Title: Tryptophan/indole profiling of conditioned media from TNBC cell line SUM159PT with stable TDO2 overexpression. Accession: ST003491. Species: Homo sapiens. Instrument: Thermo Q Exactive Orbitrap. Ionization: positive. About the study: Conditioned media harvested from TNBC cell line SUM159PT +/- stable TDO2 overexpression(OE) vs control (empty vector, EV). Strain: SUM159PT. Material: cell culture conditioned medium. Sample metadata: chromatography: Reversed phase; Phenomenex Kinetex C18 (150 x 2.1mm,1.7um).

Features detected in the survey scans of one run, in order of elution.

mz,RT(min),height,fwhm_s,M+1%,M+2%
141.953,4.53,2.5e4,30,-,-
226.975,4.53,2.5e4,14,-,-
173.001,4.53,2.4e4,15,-,-
228.232,4.53,2.4e4,8,-,-
155.070,4.53,2.3e4,9,-,-
119.025,4.53,2.2e4,4,-,-
90.091,4.53,2.1e4,4,-,-
168.977,4.53,2.0e4,3,-,-
183.138,4.53,2.0e4,6,-,-
175.119,4.53,1.9e4,8,-,-
226.954,4.53,1.8e4,2,-,-
127.979,4.54,1.8e4,5,-,-
110.025,4.55,3.6e4,9,-,-
185.023,4.55,1.8e4,4,-,-
181.993,4.56,2.3e4,15,-,-
110.016,4.57,5.5e4,10,-,-
112.520,4.58,3.2e4,12,-,-
321.987,4.58,1.8e4,3,-,-
118.032,4.58,1.3e4,2,-,-
90.008,4.59,5.4e4,4,-,-
127.075,4.59,4.5e4,2,-,-
182.993,4.59,3.4e4,10,-,-
181.951,4.59,1.5e4,7,-,-
118.942,4.60,4.6e4,22,-,-
154.984,4.60,3.7e4,14,-,-
132.048,4.60,2.5e4,6,-,-
227.011,4.60,2.3e4,10,-,-
144.961,4.60,2.3e4,17,-,-
163.965,4.60,2.2e4,4,-,-
103.039,4.60,1.8e4,7,-,-
143.034,4.60,1.8e4,6,-,-
122.071,4.60,1.7e4,2,-,-
199.133,4.60,1.7e4,5,-,-
269.210,4.60,1.5e4,5,-,-
124.040,4.61,2.5e4,19,-,-
188.978,4.61,1.6e4,2,-,-
115.964,4.62,3.0e5,4,-,-
127.075,4.62,5.6e4,4,-,-
101.011,4.62,2.4e4,8,-,-
189.980,4.62,1.8e4,4,-,-
83.022,4.62,1.8e4,3,-,-
77.001,4.62,1.7e4,7,-,-
118.065,4.62,1.5e4,4,-,-
155.070,4.63,2.0e4,3,-,-
91.524,4.63,1.9e4,13,-,-
98.514,4.65,1.6e5,2,-,-
139.050,4.65,1.0e5,10,-,-
124.041,4.65,3.0e4,3,-,-
101.012,4.65,2.1e4,2,-,-
158.117,4.65,2.0e4,20,-,-
249.970,4.65,1.8e4,3,-,-
168.999,4.65,1.8e4,5,-,-
137.964,4.65,1.7e4,7,-,-
98.516,4.65,6.7e4,3,-,-
125.003,4.65,2.1e4,21,-,-
158.968,4.65,2.1e4,3,-,-
163.075,4.65,1.7e4,3,-,-
150.027,4.66,1.9e4,8,-,-
141.964,4.66,1.8e4,8,-,-
118.032,4.66,1.6e4,7,-,-
208.190,4.67,2.7e4,15,-,-
81.014,4.67,2.0e4,2,-,-
133.061,4.67,1.9e4,9,-,-
166.943,4.67,1.7e4,5,-,-
205.086,4.67,1.5e4,4,-,-
139.050,4.67,1.1e5,2,-,-
85.040,4.67,1.7e4,14,-,-
138.991,4.68,1.8e4,5,-,-
116.053,4.68,1.7e4,14,-,-
187.133,4.68,1.6e4,10,-,-
149.060,4.68,1.4e4,2,-,-
113.007,4.69,2.8e4,8,-,-
156.102,4.69,1.5e4,2,-,-
163.965,4.69,1.5e4,3,-,-
127.075,4.70,4.1e4,4,-,-
110.016,4.70,3.9e4,12,-,-
125.529,4.70,2.0e4,3,-,-
119.025,4.70,2.0e4,3,-,-
185.023,4.70,1.9e4,3,-,-
88.525,4.70,1.7e4,14,-,-
139.050,4.71,9.8e4,4,-,-
113.968,4.71,4.3e4,14,-,-
124.039,4.71,3.0e4,13,-,-
183.985,4.71,2.5e4,3,-,-
158.954,4.71,2.2e4,9,-,-
177.980,4.71,2.0e4,3,-,-
116.524,4.71,1.9e4,7,-,-
127.979,4.71,1.7e4,7,-,-
142.991,4.71,1.7e4,5,-,-
113.969,4.71,1.6e4,2,-,-
110.016,4.72,4.6e4,13,-,-
135.992,4.72,1.8e4,4,-,-
96.044,4.72,1.7e4,9,-,-
113.096,4.72,1.5e4,3,-,-
103.095,4.72,1.8e4,8,-,-
165.091,4.72,1.6e4,4,-,-
182.993,4.73,2.8e4,4,-,-
122.060,4.73,2.0e4,9,-,-
247.943,4.73,1.6e4,5,-,-
109.989,4.73,1.4e4,5,-,-
130.097,4.73,1.3e4,2,-,-
115.964,4.74,2.1e5,5,-,-
189.979,4.74,1.6e4,4,-,-
101.012,4.74,1.6e4,5,-,-
143.034,4.75,1.5e4,4,-,-
360.904,4.76,1.3e4,3,-,-
154.983,4.76,2.7e4,3,-,-
143.981,4.76,1.7e4,5,-,-
104.034,4.77,1.5e4,4,-,-
257.443,4.77,1.3e4,3,-,-
107.085,4.79,1.5e4,4,-,-
268.103,4.80,1.7e4,6,-,-
116.082,4.80,1.6e4,3,-,-
158.968,4.81,1.7e4,2,-,-
92.071,4.81,1.6e4,4,-,-
113.960,4.82,3.7e4,6,-,-
82.022,4.82,2.0e4,9,-,-
125.529,4.82,2.0e4,6,-,-
147.113,4.82,1.8e4,6,-,-
133.061,4.82,1.5e4,2,-,-
189.980,4.82,1.4e4,3,-,-
139.050,4.83,1.1e5,4,-,-
98.509,4.83,5.5e4,8,-,-
183.985,4.83,3.0e4,5,-,-
282.910,4.83,2.3e4,3,-,-
158.954,4.83,1.8e4,11,-,-
226.954,4.83,1.6e4,4,-,-
155.070,4.84,2.1e4,9,-,-
137.082,4.85,1.4e4,3,-,-
110.025,4.86,1.5e4,2,-,-
112.519,4.87,2.6e4,6,-,-
139.050,4.87,1.1e5,7,-,-
113.960,4.87,4.0e4,6,-,-
182.978,4.87,2.6e4,6,-,-
182.993,4.87,2.1e4,6,-,-
160.972,4.87,1.9e4,8,-,-
140.011,4.87,1.9e4,5,-,-
144.961,4.87,1.8e4,9,-,-
212.003,4.87,1.8e4,5,-,-
125.002,4.87,1.7e4,2,-,-
81.014,4.87,1.5e4,7,-,-
124.059,4.87,1.5e4,5,-,-
111.541,4.88,4.3e4,2,-,-
91.542,4.88,3.0e4,9,-,-
166.981,4.88,2.1e4,12,-,-
228.986,4.88,1.5e4,5,-,-
156.102,4.89,1.5e4,8,-,-
101.011,4.90,1.6e4,2,-,-
166.086,4.90,1.5e4,4,-,-
137.060,4.90,1.2e4,5,-,-
103.032,4.91,1.9e4,6,-,-
90.008,4.92,3.8e4,9,-,-
98.516,4.93,1.9e4,4,-,-
104.523,4.93,1.6e4,4,-,-
75.063,4.93,1.4e4,4,-,-
122.547,4.95,3.6e5,2,-,-
114.558,4.95,2.8e4,3,-,-
132.531,4.95,1.6e4,4,-,-
123.049,4.95,3.9e4,6,-,-
137.082,4.95,1.4e4,3,-,-
282.910,4.95,1.2e4,3,-,-
139.098,4.95,1.2e4,5,-,-
90.008,4.96,2.9e4,3,-,-
223.169,4.96,1.4e4,4,-,-
166.991,4.97,1.9e4,2,-,-
170.977,4.97,1.6e4,2,-,-
118.032,4.97,1.6e4,6,-,-
176.030,4.97,1.4e4,3,-,-
